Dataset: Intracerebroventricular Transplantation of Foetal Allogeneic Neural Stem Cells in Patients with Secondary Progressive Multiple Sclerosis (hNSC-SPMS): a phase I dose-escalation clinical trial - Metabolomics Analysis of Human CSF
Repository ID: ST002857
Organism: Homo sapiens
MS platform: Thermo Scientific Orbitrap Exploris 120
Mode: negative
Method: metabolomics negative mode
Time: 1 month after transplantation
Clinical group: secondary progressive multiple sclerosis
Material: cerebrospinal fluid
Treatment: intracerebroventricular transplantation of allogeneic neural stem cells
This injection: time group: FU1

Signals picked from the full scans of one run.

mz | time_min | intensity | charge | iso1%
116.9725 | 0.03 | 1.2e5 | - | -
86.0248 | 0.04 | 9.1e4 | - | -
116.9725 | 0.11 | 1.3e5 | - | -
75.0088 | 0.17 | 2.4e5 | - | -
93.0207 | 0.17 | 8.4e4 | - | -
86.0248 | 0.18 | 1.0e5 | - | -
114.9341 | 0.21 | 9.7e4 | - | -
116.9725 | 0.24 | 1.2e5 | - | -
93.0207 | 0.24 | 9.9e4 | - | -
121.0295 | 0.24 | 6.7e4 | 1 | 13
114.9341 | 0.27 | 1.1e5 | - | -
160.9769 | 0.30 | 1.1e5 | - | -
87.0088 | 0.33 | 1.0e5 | - | -
93.0207 | 0.35 | 9.8e4 | - | -
155.0018 | 0.36 | 1.1e5 | - | -
116.9725 | 0.39 | 1.2e5 | - | -
87.0088 | 0.44 | 1.0e5 | - | -
155.0018 | 0.46 | 1.2e5 | - | -
86.0248 | 0.46 | 9.2e4 | - | -
93.0207 | 0.48 | 1.1e5 | - | -
86.0248 | 0.48 | 8.8e4 | - | -
121.0295 | 0.48 | 6.4e4 | - | -
93.0207 | 0.51 | 9.2e4 | - | -
112.9857 | 0.53 | 7.8e4 | - | -
325.0654 | 0.55 | 2.2e5 | 1 | 10
87.0088 | 0.55 | 1.7e5 | - | -
216.8538 | 0.55 | 1.8e5 | - | -
244.9395 | 0.56 | 4.4e5 | - | -
403.0087 | 0.56 | 3.2e5 | 1 | 13
215.5593 | 0.56 | 3.1e5 | 2 | 25
200.9496 | 0.56 | 2.3e5 | - | -
432.1262 | 0.56 | 1.8e5 | 1 | 17
156.9599 | 0.56 | 1.5e5 | - | -
521.6428 | 0.56 | 1.1e5 | - | -
360.0025 | 0.56 | 6.6e4 | - | -
627.2073 | 0.56 | 1.5e5 | 2 | 53
115.0513 | 0.56 | 1.4e5 | - | -
97.0407 | 0.56 | 9.4e4 | - | -
306.9400 | 0.56 | 8.6e4 | - | -
358.5369 | 0.56 | 7.9e4 | - | -
101.0608 | 0.56 | 1.0e5 | - | -
421.0560 | 0.56 | 1.0e5 | - | -
320.0624 | 0.56 | 6.6e4 | - | -
272.9345 | 0.56 | 6.3e4 | - | -
87.0087 | 0.57 | 3.5e5 | - | -
302.0518 | 0.57 | 1.6e5 | - | -
86.0248 | 0.57 | 1.2e5 | - | -
210.0242 | 0.57 | 1.0e5 | - | -
238.8959 | 0.57 | 8.7e4 | - | -
443.0615 | 0.57 | 8.1e4 | - | -
184.9548 | 0.57 | 1.3e6 | 1 | 5
290.9451 | 0.57 | 9.6e5 | - | -
401.0508 | 0.57 | 6.6e5 | 1 | 17
203.9474 | 0.57 | 4.0e5 | 1 | 10
213.0017 | 0.57 | 2.9e5 | - | -
289.0678 | 0.57 | 2.8e5 | 1 | 18
345.9046 | 0.57 | 2.2e5 | - | -
405.0286 | 0.57 | 1.3e5 | - | -
185.9550 | 0.57 | 1.3e5 | - | -
168.9993 | 0.57 | 1.2e5 | - | -
461.1462 | 0.57 | 1.2e5 | - | -
140.9649 | 0.57 | 1.1e5 | - | -
261.0809 | 0.57 | 1.0e5 | - | -
256.9395 | 0.57 | 8.8e4 | - | -
244.9979 | 0.57 | 8.4e4 | - | -
329.9404 | 0.57 | 7.6e4 | - | -
178.9507 | 0.57 | 7.3e4 | - | -
291.9448 | 0.57 | 6.7e4 | - | -
197.8853 | 0.57 | 6.7e4 | - | -
387.0352 | 0.57 | 6.6e4 | - | -
273.0103 | 0.58 | 2.5e5 | - | -
68.0142 | 0.58 | 1.8e5 | - | -
326.9342 | 0.58 | 1.7e5 | - | -
439.9633 | 0.58 | 1.5e5 | - | -
115.0401 | 0.58 | 1.4e5 | - | -
254.9493 | 0.58 | 1.4e5 | - | -
330.9381 | 0.58 | 9.4e4 | - | -
436.0483 | 0.58 | 9.0e4 | - | -
358.0450 | 0.58 | 8.8e4 | - | -
353.8990 | 0.58 | 8.6e4 | - | -
78.9590 | 0.58 | 7.2e4 | - | -
551.0301 | 0.58 | 7.0e4 | - | -
423.0328 | 0.58 | 6.6e4 | - | -
196.8853 | 0.58 | 4.8e5 | - | -
247.9372 | 0.58 | 3.5e5 | - | -
189.4947 | 0.58 | 1.1e5 | - | -
158.9598 | 0.58 | 9.2e4 | - | -
404.9287 | 0.58 | 7.8e4 | - | -
288.9875 | 0.59 | 1.3e6 | 1 | 8
202.9496 | 0.59 | 1.2e6 | 1 | 5
344.9067 | 0.59 | 9.6e5 | 1 | 7
98.9559 | 0.59 | 5.7e5 | - | -
292.9449 | 0.59 | 5.3e5 | 1 | 8
438.9665 | 0.59 | 4.8e5 | - | -
293.9429 | 0.59 | 2.3e5 | - | -
328.9426 | 0.59 | 2.3e5 | - | -
440.9616 | 0.59 | 1.9e5 | - | -
310.9533 | 0.59 | 1.9e5 | - | -
274.9722 | 0.59 | 1.7e5 | - | -
240.8958 | 0.59 | 1.6e5 | - | -
366.8886 | 0.59 | 1.6e5 | - | -
118.9421 | 0.59 | 1.3e5 | - | -
250.9325 | 0.59 | 1.0e5 | - | -
160.9391 | 0.59 | 9.7e4 | - | -
98.9644 | 0.59 | 9.6e4 | - | -
494.8860 | 0.59 | 9.4e4 | - | -
116.9492 | 0.59 | 9.3e4 | - | -
178.9632 | 0.59 | 8.9e4 | - | -
496.8816 | 0.59 | 8.9e4 | - | -
443.8720 | 0.59 | 8.0e4 | - | -
355.5769 | 0.59 | 7.7e4 | - | -
348.8994 | 0.59 | 6.5e4 | - | -
168.9111 | 0.59 | 6.3e4 | - | -
279.9371 | 0.59 | 6.3e4 | - | -
310.9692 | 0.59 | 3.6e5 | 1 | 8
442.8743 | 0.59 | 2.3e5 | - | -
406.9924 | 0.59 | 2.3e5 | - | -
196.9232 | 0.59 | 1.8e5 | - | -
536.9339 | 0.59 | 1.8e5 | 1 | 26
135.8947 | 0.59 | 1.8e5 | - | -
444.8697 | 0.59 | 1.7e5 | - | -
420.9939 | 0.59 | 1.1e5 | - | -
460.9484 | 0.59 | 1.0e5 | - | -
425.0030 | 0.59 | 1.0e5 | - | -
247.4381 | 0.59 | 8.3e4 | - | -
312.9533 | 0.59 | 8.2e4 | - | -
275.0079 | 0.59 | 7.7e4 | - | -
216.9094 | 0.60 | 5.0e5 | - | -
248.9784 | 0.60 | 2.5e5 | - | -
304.8981 | 0.60 | 1.5e5 | - | -
348.8144 | 0.60 | 1.1e5 | - | -
206.9426 | 0.60 | 6.3e4 | - | -
435.0451 | 0.60 | 7.3e5 | - | -
98.9559 | 0.60 | 6.5e5 | - | -
293.0450 | 0.60 | 3.7e5 | - | -
140.9665 | 0.60 | 1.9e5 | - | -
189.8543 | 0.60 | 1.4e5 | - | -
192.9583 | 0.60 | 1.4e5 | - | -
250.9757 | 0.60 | 1.2e5 | - | -
286.8238 | 0.60 | 8.9e4 | - | -
285.0729 | 0.60 | 1.2e6 | 1 | 14
237.0074 | 0.60 | 1.0e6 | - | -
260.0776 | 0.60 | 7.6e5 | - | -
188.8565 | 0.60 | 6.1e5 | - | -
161.0456 | 0.60 | 4.5e5 | - | -
254.9817 | 0.60 | 4.4e5 | 1 | 8
264.9434 | 0.60 | 4.1e5 | - | -
599.1942 | 0.60 | 3.5e5 | - | -
242.0670 | 0.60 | 3.2e5 | - | -
264.9055 | 0.60 | 2.6e5 | - | -
132.9002 | 0.60 | 2.6e5 | - | -
285.9111 | 0.60 | 2.3e5 | - | -
482.1612 | 0.60 | 1.8e5 | - | -
271.0572 | 0.60 | 1.6e5 | - | -
217.0161 | 0.60 | 1.4e5 | - | -
268.8511 | 0.60 | 1.1e5 | - | -
266.9018 | 0.60 | 1.1e5 | - | -
112.0121 | 0.61 | 7.0e5 | - | -
283.9140 | 0.61 | 6.3e5 | - | -
178.9051 | 0.61 | 6.1e5 | - | -
189.0041 | 0.61 | 3.3e5 | - | -
145.0143 | 0.61 | 3.2e5 | - | -
120.0316 | 0.61 | 2.8e5 | - | -
210.0286 | 0.61 | 2.6e5 | - | -
156.9158 | 0.61 | 2.0e5 | - | -
299.0935 | 0.61 | 1.9e5 | - | -
137.8919 | 0.61 | 1.9e5 | - | -
97.9595 | 0.61 | 1.8e5 | - | -
188.0565 | 0.61 | 1.7e5 | - | -
543.1589 | 0.61 | 1.5e5 | - | -
158.9391 | 0.61 | 1.4e5 | - | -
78.9591 | 0.61 | 1.4e5 | - | -
292.7123 | 0.61 | 1.2e5 | - | -
261.0728 | 0.61 | 1.0e5 | - | -
406.0662 | 0.61 | 7.4e4 | - | -
318.0943 | 0.61 | 6.4e4 | - | -
205.0353 | 0.61 | 9.0e5 | - | -
206.8605 | 0.61 | 3.6e5 | - | -
209.0302 | 0.61 | 3.1e5 | - | -
259.0224 | 0.61 | 2.3e5 | - | -
180.9024 | 0.61 | 1.5e5 | - | -
182.8976 | 0.61 | 1.1e5 | - | -
376.0899 | 0.61 | 1.1e5 | - | -
207.0145 | 0.61 | 1.0e5 | - | -
330.8419 | 0.61 | 8.1e4 | - | -
335.0429 | 0.61 | 7.2e4 | - | -
79.9574 | 0.61 | 7.1e4 | - | -
159.0299 | 0.61 | 6.8e4 | - | -
164.8379 | 0.62 | 1.3e6 | - | -
85.0294 | 0.62 | 7.5e5 | - | -
286.9088 | 0.62 | 4.6e5 | - | -
154.9188 | 0.62 | 4.5e5 | - | -
146.0459 | 0.62 | 4.4e5 | - | -
133.0143 | 0.62 | 4.0e5 | - | -
128.0354 | 0.62 | 2.0e5 | - | -
154.9987 | 0.62 | 1.9e5 | - | -
302.0995 | 0.62 | 1.7e5 | - | -
266.9404 | 0.62 | 1.4e5 | - | -
72.9931 | 0.62 | 1.1e5 | - | -
160.0616 | 0.62 | 9.1e4 | - | -
201.0709 | 0.62 | 7.7e4 | - | -
177.0406 | 0.62 | 7.0e4 | - | -
75.0088 | 0.62 | 7.7e5 | - | -
193.0352 | 0.62 | 4.7e5 | - | -
174.0409 | 0.62 | 3.5e5 | - | -
132.9368 | 0.62 | 3.5e5 | - | -
90.0278 | 0.62 | 2.6e5 | - | -
283.9194 | 0.62 | 1.8e5 | - | -
275.1250 | 0.62 | 1.6e5 | - | -
170.8837 | 0.62 | 1.6e5 | - | -
289.1155 | 0.62 | 1.4e5 | - | -
66.0098 | 0.62 | 1.3e5 | - | -
261.0286 | 0.62 | 1.3e5 | - | -
98.9667 | 0.62 | 1.3e5 | - | -
204.0336 | 0.62 | 1.3e5 | - | -
80.0016 | 0.62 | 1.2e5 | - | -
600.1977 | 0.62 | 1.1e5 | - | -
632.2045 | 0.62 | 1.1e5 | - | -
516.6585 | 0.62 | 6.2e4 | - | -
88.9880 | 0.63 | 4.5e5 | - | -
481.6595 | 0.63 | 4.0e5 | - | -
202.0722 | 0.63 | 3.9e5 | - | -
196.0545 | 0.63 | 3.3e5 | - | -
645.1304 | 0.63 | 3.1e5 | - | -
80.9749 | 0.63 | 2.7e5 | - | -
248.0235 | 0.63 | 1.9e5 | - | -
220.9157 | 0.63 | 1.9e5 | - | -
574.1093 | 0.63 | 1.7e5 | - | -
285.9159 | 0.63 | 1.2e5 | - | -
160.0377 | 0.63 | 9.3e4 | - | -
393.2778 | 0.63 | 9.0e4 | - | -
252.0183 | 0.63 | 8.5e4 | - | -
155.8658 | 0.63 | 8.2e4 | - | -
181.9002 | 0.63 | 6.8e4 | - | -
171.0065 | 0.63 | 8.9e5 | - | -
274.1045 | 0.63 | 7.9e5 | 1 | 11
558.1676 | 0.63 | 4.6e5 | 1 | 32
174.0124 | 0.63 | 3.9e5 | - | -
148.8639 | 0.63 | 2.9e5 | - | -
179.9030 | 0.63 | 2.7e5 | - | -
695.9981 | 0.63 | 2.5e5 | - | -
355.0883 | 0.63 | 2.4e5 | - | -
838.6720 | 0.63 | 2.4e5 | - | -
208.8574 | 0.63 | 2.4e5 | - | -
785.0019 | 0.63 | 1.7e5 | - | -
353.0594 | 0.63 | 1.6e5 | - | -
874.0072 | 0.63 | 1.5e5 | - | -
99.0087 | 0.63 | 1.5e5 | - | -
839.3375 | 0.63 | 1.2e5 | - | -
373.0998 | 0.63 | 1.1e5 | - | -
103.0037 | 0.63 | 9.8e4 | - | -
174.0521 | 0.63 | 6.8e4 | - | -
267.0722 | 0.64 | 8.2e5 | - | -
333.0593 | 0.64 | 5.7e5 | - | -
241.0119 | 0.64 | 5.6e5 | - | -
571.1117 | 0.64 | 5.3e5 | - | -
197.8079 | 0.64 | 3.0e5 | - | -
180.9005 | 0.64 | 2.7e5 | - | -
226.9964 | 0.64 | 2.6e5 | - | -
694.0013 | 0.64 | 2.5e5 | - | -
365.2463 | 0.64 | 2.5e5 | 1 | 29
225.0616 | 0.64 | 2.2e5 | - | -
396.1149 | 0.64 | 2.1e5 | - | -
279.5665 | 0.64 | 1.6e5 | - | -
288.7785 | 0.64 | 1.2e5 | - | -
766.6694 | 0.64 | 1.1e5 | - | -
229.0119 | 0.64 | 1.1e5 | - | -
659.9963 | 0.64 | 1.1e5 | - | -
206.0386 | 0.64 | 7.6e4 | - | -
105.0193 | 0.64 | 1.0e6 | - | -
147.0299 | 0.64 | 9.5e5 | - | -
75.0088 | 0.64 | 7.7e5 | - | -
231.0987 | 0.64 | 3.0e5 | - | -
130.9986 | 0.64 | 2.8e5 | - | -
259.0130 | 0.64 | 2.8e5 | - | -
132.0303 | 0.64 | 2.6e5 | - | -
195.8109 | 0.64 | 2.6e5 | - | -
230.0671 | 0.64 | 2.5e5 | - | -
211.0013 | 0.64 | 2.4e5 | - | -
344.0753 | 0.64 | 2.3e5 | - | -
695.3328 | 0.64 | 1.9e5 | - | -
194.0273 | 0.64 | 1.8e5 | - | -
208.9858 | 0.64 | 1.5e5 | - | -
199.8050 | 0.64 | 1.4e5 | - | -
197.0553 | 0.64 | 1.1e5 | - | -
497.6587 | 0.64 | 9.5e4 | - | -
254.0784 | 0.64 | 7.3e4 | - | -
167.8344 | 0.65 | 1.3e6 | - | -
70.9461 | 0.65 | 4.9e5 | - | -
142.9729 | 0.65 | 4.8e5 | - | -
140.9759 | 0.65 | 4.3e5 | - | -
195.9760 | 0.65 | 4.2e5 | - | -
170.8294 | 0.65 | 3.5e5 | - | -
117.0194 | 0.65 | 2.8e5 | - | -
838.0062 | 0.65 | 2.6e5 | - | -
193.9789 | 0.65 | 2.5e5 | - | -
87.9726 | 0.65 | 2.2e5 | - | -
837.3401 | 0.65 | 2.0e5 | - | -
647.1280 | 0.65 | 1.8e5 | - | -
290.0883 | 0.65 | 1.8e5 | - | -
169.8317 | 0.65 | 1.8e5 | - | -
89.9697 | 0.65 | 1.5e5 | - | -
719.1495 | 0.65 | 1.5e5 | - | -
296.0380 | 0.65 | 1.5e5 | - | -
245.1143 | 0.65 | 1.4e5 | - | -
326.0649 | 0.65 | 1.3e5 | - | -
197.9733 | 0.65 | 1.3e5 | - | -
648.1282 | 0.65 | 1.2e5 | - | -
328.4844 | 0.65 | 1.2e5 | - | -
125.9464 | 0.65 | 1.0e5 | - | -
123.9493 | 0.65 | 9.4e4 | - | -
497.0928 | 0.65 | 8.5e5 | 1 | 34
72.9431 | 0.65 | 3.5e5 | - | -
573.1084 | 0.65 | 2.9e5 | - | -
250.9630 | 0.65 | 2.3e5 | - | -
170.8322 | 0.65 | 1.9e5 | - | -
646.1310 | 0.65 | 1.5e5 | - | -
337.0777 | 0.65 | 1.5e5 | - | -
349.0550 | 0.65 | 8.7e4 | - | -
721.1464 | 0.65 | 8.2e4 | - | -
172.8300 | 0.65 | 7.6e4 | - | -
154.9337 | 0.65 | 1.1e6 | - | -
572.1119 | 0.65 | 2.3e5 | - | -
423.0740 | 0.65 | 1.9e5 | - | -
160.8421 | 0.65 | 1.7e5 | - | -
182.9472 | 0.66 | 7.1e5 | - | -
184.9443 | 0.66 | 4.0e5 | - | -
390.7093 | 0.66 | 1.3e6 | - | -
789.4674 | 0.66 | 1.3e6 | - | -
450.6652 | 0.66 | 5.8e5 | - | -
156.8778 | 0.66 | 5.5e5 | - | -
332.7508 | 0.67 | 9.7e5 | - | -
286.7720 | 0.67 | 9.6e5 | - | -
192.9885 | 0.67 | 5.5e5 | - | -
124.9914 | 0.67 | 7.3e5 | - | -
108.9020 | 0.67 | 3.8e5 | - | -
262.9762 | 0.67 | 3.4e5 | - | -
205.0176 | 0.68 | 6.2e5 | - | -
146.0652 | 0.68 | 2.2e5 | - | -
666.9493 | 0.68 | 1.3e6 | - | -
128.0354 | 0.68 | 6.9e5 | - | -
267.0723 | 0.68 | 5.7e5 | - | -
74.9619 | 0.68 | 3.1e5 | - | -
200.0541 | 0.68 | 2.5e5 | - | -
177.0405 | 0.69 | 1.3e6 | - | -
358.9948 | 0.69 | 1.2e6 | - | -
431.0525 | 0.69 | 1.1e6 | - | -
159.0299 | 0.69 | 9.6e5 | - | -
701.0230 | 0.69 | 9.4e5 | - | -
632.9518 | 0.69 | 8.8e5 | - | -
143.0212 | 0.69 | 8.5e5 | - | -
440.9982 | 0.69 | 7.9e5 | - | -
187.0379 | 0.69 | 7.9e5 | - | -
797.0414 | 0.69 | 7.5e5 | - | -
391.0712 | 0.69 | 6.7e5 | - | -
83.0251 | 0.69 | 6.2e5 | - | -
513.0557 | 0.69 | 6.0e5 | - | -
523.0014 | 0.69 | 5.9e5 | - | -
73.0295 | 0.69 | 5.8e5 | - | -
320.9971 | 0.69 | 5.8e5 | - | -
714.9541 | 0.69 | 5.2e5 | - | -
307.0648 | 0.69 | 4.8e5 | - | -
98.0248 | 0.69 | 4.8e5 | - | -
194.9874 | 0.69 | 3.6e5 | - | -
649.0093 | 0.69 | 3.3e5 | - | -
470.9617 | 0.69 | 3.1e5 | - | -
295.0524 | 0.69 | 3.1e5 | - | -
170.0435 | 0.69 | 2.3e5 | - | -
133.0507 | 0.69 | 2.2e5 | - | -
88.0404 | 0.69 | 9.3e5 | - | -
403.0834 | 0.69 | 8.6e5 | - | -
325.1253 | 0.69 | 7.3e5 | - | -
309.0681 | 0.69 | 6.1e5 | - | -
211.0823 | 0.69 | 5.9e5 | - | -
235.0200 | 0.69 | 5.9e5 | - | -
213.0494 | 0.69 | 5.7e5 | - | -
343.0622 | 0.69 | 5.0e5 | - | -
821.0025 | 0.69 | 5.0e5 | - | -
473.0741 | 0.69 | 4.1e5 | - | -
567.0273 | 0.69 | 3.9e5 | - | -
125.0244 | 0.69 | 3.5e5 | - | -
197.0668 | 0.69 | 3.4e5 | - | -
118.0510 | 0.69 | 3.2e5 | - | -
388.9845 | 0.69 | 2.4e5 | - | -
589.0715 | 0.69 | 2.3e5 | - | -
121.0507 | 0.69 | 1.1e6 | - | -
642.9811 | 0.69 | 1.0e6 | - | -
154.0622 | 0.69 | 6.8e5 | - | -
724.9841 | 0.69 | 5.4e5 | - | -
806.9873 | 0.69 | 3.4e5 | - | -
464.9592 | 0.69 | 3.3e5 | - | -
413.0531 | 0.69 | 2.8e5 | - | -
635.0149 | 0.69 | 2.8e5 | - | -
249.0470 | 0.69 | 2.5e5 | - | -
553.0115 | 0.69 | 2.4e5 | - | -
754.9949 | 0.69 | 1.7e5 | - | -
297.1191 | 0.70 | 1.3e6 | - | -
221.0667 | 0.70 | 1.8e5 | - | -
201.0349 | 0.70 | 8.5e5 | - | -
245.0641 | 0.70 | 7.1e5 | - | -
